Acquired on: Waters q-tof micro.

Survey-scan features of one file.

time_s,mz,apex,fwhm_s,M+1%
242,769.564,1.8e3,2,-
243,914.583,5.8e3,4,29
243,721.554,1.6e3,2,-
243,640.624,1.4e3,2,-
243,742.559,2.5e3,2,-
243,882.606,1.5e3,3,-
243,715.509,3.3e3,3,-
243,832.878,3.2e3,2,-
243,907.602,1.4e3,4,-
243,599.506,1.4e3,3,51
243,913.579,1.0e4,5,-
243,832.891,2.1e3,3,-
243,818.609,2.0e3,2,-
243,676.524,1.9e3,3,-
243,688.484,1.7e3,3,-
243,930.607,6.2e3,6,59
243,922.556,4.7e3,5,-
243,878.581,4.7e3,3,54
243,742.525,3.1e3,1,-
243,786.586,2.9e3,4,-
243,781.567,2.2e3,2,-
243,774.543,1.9e3,2,-
244,753.527,1.1e4,7,-
244,772.522,2.8e3,2,59
244,339.290,2.3e3,2,-
244,774.579,1.7e3,2,-
244,769.524,1.4e3,2,-
244,861.550,8.3e3,3,56
244,906.598,4.1e3,4,-
244,726.506,3.1e3,1,40
244,862.549,4.3e3,3,-
244,506.495,3.1e3,2,32
244,524.503,2.5e3,3,-
244,709.538,2.5e3,3,-
244,840.570,1.7e3,4,-
244,831.571,1.0e4,11,-
244,719.588,5.1e3,2,-
244,794.506,4.7e3,5,-
244,161.133,1.8e3,3,-
244,890.567,1.6e3,3,-
244,736.586,9.3e3,3,45
244,556.531,9.0e3,2,43
244,754.528,4.7e3,2,-
244,846.608,4.2e3,6,58
244,676.492,2.4e3,2,41
244,842.580,2.3e3,2,-
244,915.587,1.6e3,2,-
244,575.504,1.5e3,2,-
245,910.549,3.3e3,4,65
245,728.552,2.6e3,3,-
245,712.524,2.1e3,3,-
245,506.488,2.0e3,2,49
245,760.517,2.0e3,2,-
245,800.562,2.0e3,3,49
245,773.578,4.6e3,4,-
245,793.555,7.2e3,3,-
245,873.541,2.2e3,7,-
245,813.547,1.9e3,5,-
245,774.518,1.8e3,1,-
245,810.519,1.4e3,3,-
245,818.606,4.6e3,2,40
245,724.517,3.3e3,5,-
245,817.557,3.1e3,2,-
245,748.556,2.3e3,2,-
246,846.540,7.3e3,6,47
246,702.551,5.4e3,2,-
246,714.503,4.4e3,3,-
246,729.525,2.5e3,2,-
246,844.523,2.4e3,2,-
246,607.390,2.1e3,3,-
246,808.507,2.1e3,5,-
246,700.566,1.5e3,2,59
246,708.264,4.2e3,3,44
246,738.542,4.1e3,4,46
246,798.557,2.2e3,2,-
246,763.602,1.7e3,4,-
246,605.317,5.2e3,2,29
246,840.609,2.5e3,2,-
246,781.545,2.0e3,3,-
246,760.505,1.6e3,2,-
246,702.513,9.2e3,2,-
246,898.556,2.8e3,6,-
246,774.530,2.0e3,2,-
246,816.574,5.3e3,3,-
247,821.528,3.7e3,3,-
247,688.517,1.9e3,3,46
247,848.541,1.8e3,5,59
247,191.180,1.7e3,3,-
247,762.597,3.6e3,4,-
247,409.382,3.5e3,2,-
247,899.560,2.1e3,3,29
247,688.529,2.0e3,2,-
247,338.342,3.3e3,8,32
247,715.509,2.0e3,2,-
247,339.289,1.4e3,2,-
247,715.552,2.5e3,3,-
247,897.563,1.8e3,4,-
247,734.565,9.4e3,2,-
247,778.597,2.2e3,2,-
247,861.607,1.6e3,1,-
248,678.543,3.1e3,4,-
248,760.524,2.8e3,4,-
248,875.561,1.9e3,2,41
248,818.559,1.9e3,4,-
248,551.506,6.5e3,2,36
248,615.536,3.9e3,4,38
248,822.530,2.9e3,5,-
248,544.459,2.7e3,2,-
248,587.445,2.7e3,2,23
248,796.506,2.2e3,4,-
248,821.520,1.9e3,2,-
248,858.522,1.7e3,2,-
248,736.507,1.7e3,3,-
248,774.543,2.6e3,6,-
248,885.547,2.9e3,3,48
248,857.591,2.7e3,3,-
248,679.556,1.8e3,5,-
249,714.515,7.4e3,2,42
249,586.440,6.5e3,3,-
249,857.582,2.8e3,3,-
249,720.548,4.3e3,3,-
249,859.525,4.0e3,3,74
249,676.527,3.4e3,3,-
249,814.547,2.8e3,2,-
249,774.557,2.2e3,2,-
249,776.588,1.5e3,5,-
249,786.509,6.3e3,2,-
249,744.489,5.0e3,2,27
249,779.570,4.1e3,2,-
249,775.549,1.6e3,3,-
249,616.542,1.5e3,2,-
250,623.504,6.6e3,3,33
250,881.594,5.7e3,7,39
250,866.575,1.5e3,1,-
250,864.572,1.1e4,6,-
250,649.519,6.1e3,3,55
250,341.307,4.0e3,3,21
250,361.274,1.6e3,2,-
250,645.546,1.5e3,3,-
250,925.520,1.5e3,2,64
250,606.551,1.4e3,3,-
250,880.591,1.0e4,8,-
250,816.559,9.4e3,3,51
250,930.609,8.7e3,3,59
250,786.594,1.8e3,1,-
250,925.506,1.4e3,2,-
251,707.035,7.5e3,1,-
251,707.176,6.4e3,1,-
251,842.570,2.5e3,7,-
251,707.464,1.9e3,1,93
251,707.322,1.8e3,2,-
251,708.319,1.6e3,2,-
251,865.556,2.0e3,1,54
251,706.251,1.4e3,3,-
251,844.619,3.3e3,3,57
251,812.514,2.3e3,2,-
252,732.619,4.5e3,2,-
252,865.575,3.3e3,6,33
252,844.610,3.0e3,3,63
252,538.525,1.6e3,2,-
252,520.510,1.4e3,3,-
252,641.551,2.2e3,4,42
252,847.595,1.4e3,3,-
252,520.506,1.4e3,2,-
252,748.530,1.0e4,10,-
252,725.556,7.8e3,3,56
252,605.544,6.5e3,5,-
252,767.548,5.7e3,2,30
252,688.492,1.4e3,2,61
252,806.561,2.3e3,1,45
252,859.601,1.4e3,2,-
252,731.534,1.4e3,2,-
252,510.489,1.0e4,2,33
252,782.836,2.5e3,1,-
252,474.468,2.1e3,2,-
252,581.493,1.4e3,2,-
253,910.635,1.6e3,2,40
253,770.506,2.5e3,2,-
253,742.582,3.0e3,2,-
253,732.288,1.8e3,2,-
253,734.212,1.0e4,2,-
253,733.353,7.2e3,2,130
253,734.059,2.5e3,2,-
253,732.277,1.8e3,3,-
253,734.710,1.8e3,3,-
254,733.621,5.1e3,3,-
254,185.077,2.1e3,6,-
254,837.609,5.9e3,4,-
254,765.523,1.9e3,1,-
254,733.283,1.8e3,4,-
254,731.594,1.7e3,1,-
254,718.566,1.5e3,2,-
254,730.599,2.2e3,2,-
254,732.321,1.5e3,3,-
255,733.480,2.0e3,8,-
255,678.544,9.1e3,3,43
255,756.548,7.2e3,2,-
255,732.216,1.4e3,3,-
255,752.529,3.1e3,3,38
255,729.587,4.1e3,3,-
255,765.538,2.2e3,3,-
255,759.479,1.9e3,2,-
255,760.390,6.1e3,1,-
256,732.615,7.2e3,6,-
256,759.638,3.9e3,2,-
256,774.545,2.9e3,4,-
256,763.581,2.9e3,3,-
256,759.381,2.6e3,2,140
256,758.252,1.4e3,2,-
256,718.536,1.4e3,2,-
256,796.522,7.0e3,6,-
256,500.481,4.2e3,3,44
256,759.823,1.9e3,3,63
256,339.290,1.4e3,4,-
256,742.572,7.7e3,5,46
256,551.504,7.7e3,2,35
256,768.567,4.5e3,1,-
256,759.730,2.2e3,3,71
256,813.558,1.5e3,2,-
256,537.507,1.2e4,2,24
256,630.553,5.7e3,6,22
256,740.559,2.8e3,2,-
256,804.568,2.5e3,2,-
256,718.559,2.1e3,2,-
257,767.558,1.2e4,4,-
257,771.516,7.3e3,3,45
257,797.526,3.5e3,6,-
257,558.484,3.5e3,2,36
257,775.545,2.5e3,3,51
257,732.458,3.7e3,3,-
257,907.606,1.4e3,4,-
257,705.566,1.2e4,2,-
257,758.632,6.0e3,7,-
257,732.468,2.8e3,6,-
257,768.599,2.7e3,3,-
257,812.547,4.5e3,5,31
257,798.590,3.4e3,2,-
257,1133.817,2.6e3,4,52
257,1134.319,1.8e3,3,77
258,730.575,9.0e3,3,43
258,757.547,2.9e3,5,-
258,794.571,2.3e3,1,40
258,822.525,2.1e3,6,-
258,719.548,1.7e3,1,-
258,728.516,1.5e3,2,-
258,770.509,8.5e3,3,-
258,714.536,5.9e3,2,43
258,798.531,2.3e3,5,-
258,823.600,2.0e3,2,-
258,856.579,2.0e3,2,-
258,732.370,1.4e3,3,-
258,788.521,1.4e3,2,-
258,788.550,2.9e3,1,-
258,882.598,1.7e3,3,-
258,185.077,1.6e3,6,-
258,765.036,1.4e3,2,-
258,846.601,1.0e4,3,53
258,1146.323,2.3e3,6,-
258,732.415,2.0e3,3,95
258,1160.340,1.7e3,7,-
258,884.618,6.4e3,3,70
258,817.598,5.5e3,1,-
258,1147.332,2.7e3,6,-
258,737.575,1.8e3,3,-
259,724.524,2.5e3,4,38
259,732.306,1.5e3,1,-
259,640.585,4.7e3,3,20
259,775.553,1.6e3,2,-
259,899.603,1.5e3,3,-
259,733.058,6.0e3,4,-
259,1146.827,3.3e3,6,-
259,736.524,7.0e3,2,45
259,598.486,3.4e3,3,-
259,816.533,2.1e3,2,-
259,906.597,1.9e3,2,-
259,759.488,1.9e3,2,63
259,1159.334,1.6e3,5,135
260,710.514,1.0e4,3,49
260,759.084,9.8e3,3,-
260,759.230,5.7e3,3,22
260,615.536,5.7e3,2,36
260,789.543,3.3e3,2,-
260,875.568,2.2e3,3,-
260,777.543,1.6e3,2,-
260,664.492,5.3e3,2,45
260,760.390,2.6e3,3,-
261,790.546,4.9e3,4,40
261,759.379,1.8e3,4,-
261,653.539,1.7e3,2,-
261,842.572,3.4e3,2,53
261,758.478,3.3e3,6,-
261,745.561,2.7e3,6,-
261,666.603,1.5e3,3,56
261,743.540,6.7e3,2,-
261,641.546,1.6e3,8,-
262,763.524,5.9e3,7,-
262,651.536,5.1e3,4,44
262,778.544,4.3e3,4,-
262,785.038,4.0e3,3,-
262,736.580,9.3e3,3,-
262,737.596,2.5e3,3,-
262,813.543,1.7e3,8,-
262,842.632,1.6e3,3,-
262,764.515,1.6e3,2,-
262,840.573,3.5e3,7,31
263,817.586,1.4e3,2,-
263,814.562,6.6e3,2,-
263,712.491,2.8e3,3,56
263,549.489,1.1e4,3,35
263,502.496,2.5e3,3,-
263,785.507,1.5e3,2,-
263,804.489,1.4e3,3,57
263,757.591,1.4e3,2,-
264,830.565,6.0e3,6,51
264,719.537,4.9e3,3,-
264,831.562,2.9e3,3,-
264,790.599,1.7e3,1,-
264,730.575,9.7e3,3,38
264,743.576,8.1e3,6,-
264,653.551,7.4e3,3,51
264,930.612,1.8e3,2,71
264,863.628,1.3e3,4,-
264,913.579,3.4e3,3,47
264,817.615,1.6e3,2,-
264,762.583,6.5e3,2,-
264,736.531,4.9e3,3,48
264,744.594,3.0e3,3,41
264,756.586,2.7e3,2,-
264,763.604,1.9e3,4,44
265,864.642,3.4e3,2,51
265,729.588,2.4e3,3,-
265,863.566,1.9e3,2,-
265,791.541,1.5e3,4,-
265,731.602,1.5e3,5,-
265,812.533,2.9e3,3,-
265,558.486,2.1e3,3,-
265,816.614,1.9e3,3,-
265,559.491,1.4e3,2,-
265,536.505,8.4e3,3,35
265,772.516,3.3e3,2,25
265,745.573,2.4e3,1,-
265,386.274,2.0e3,2,-
265,537.528,1.4e3,2,-
265,512.504,1.2e4,2,33
265,911.564,3.8e3,3,49
266,786.486,4.1e3,3,36
266,706.527,1.7e3,3,-
266,508.284,9.8e3,3,28
266,385.275,7.5e3,3,25
266,727.574,5.1e3,3,-
266,633.526,3.8e3,3,38
266,728.563,2.7e3,3,-
266,762.593,3.5e3,2,-
266,844.576,1.4e3,3,-
266,796.521,6.3e3,4,46
266,816.580,2.4e3,4,-
266,764.541,2.1e3,4,-
266,390.277,1.9e3,4,-
267,488.484,2.2e3,2,34
267,805.556,5.8e3,2,-
267,840.569,3.0e3,5,-
267,886.634,1.2e4,5,63
267,842.573,5.6e3,3,58
267,730.563,3.3e3,1,-
267,856.582,3.2e3,5,54
267,617.550,2.9e3,4,34
267,692.555,1.1e4,2,-
267,814.571,8.5e3,2,46
267,770.580,6.3e3,4,31
267,741.527,4.7e3,2,-
267,763.537,4.6e3,9,-
267,784.845,2.7e3,2,-
267,901.585,2.2e3,3,55
267,338.343,1.8e3,5,-
267,539.524,1.7e3,3,-
267,804.557,1.2e4,3,-
267,814.581,9.7e3,2,-
267,784.868,7.6e3,2,-
267,788.613,4.2e3,3,-
267,592.540,2.4e3,3,-
267,805.600,1.7e3,2,-
267,932.623,1.7e3,4,-
267,785.505,1.4e3,2,-
268,641.552,4.2e3,2,-
268,785.039,2.3e3,2,-
268,712.526,1.7e3,2,-
268,874.548,1.6e3,4,-
268,724.529,6.1e3,3,-
268,693.556,3.4e3,3,-
268,784.740,3.2e3,3,-
268,713.528,1.4e3,3,-
268,822.534,4.5e3,4,60
268,672.498,2.3e3,3,-
268,656.568,2.2e3,5,-
268,851.565,2.0e3,3,-
268,712.490,1.5e3,1,-
268,874.565,2.1e3,3,-
268,719.531,1.9e3,2,-
268,706.540,1.9e3,1,-
269,814.550,3.7e3,1,-
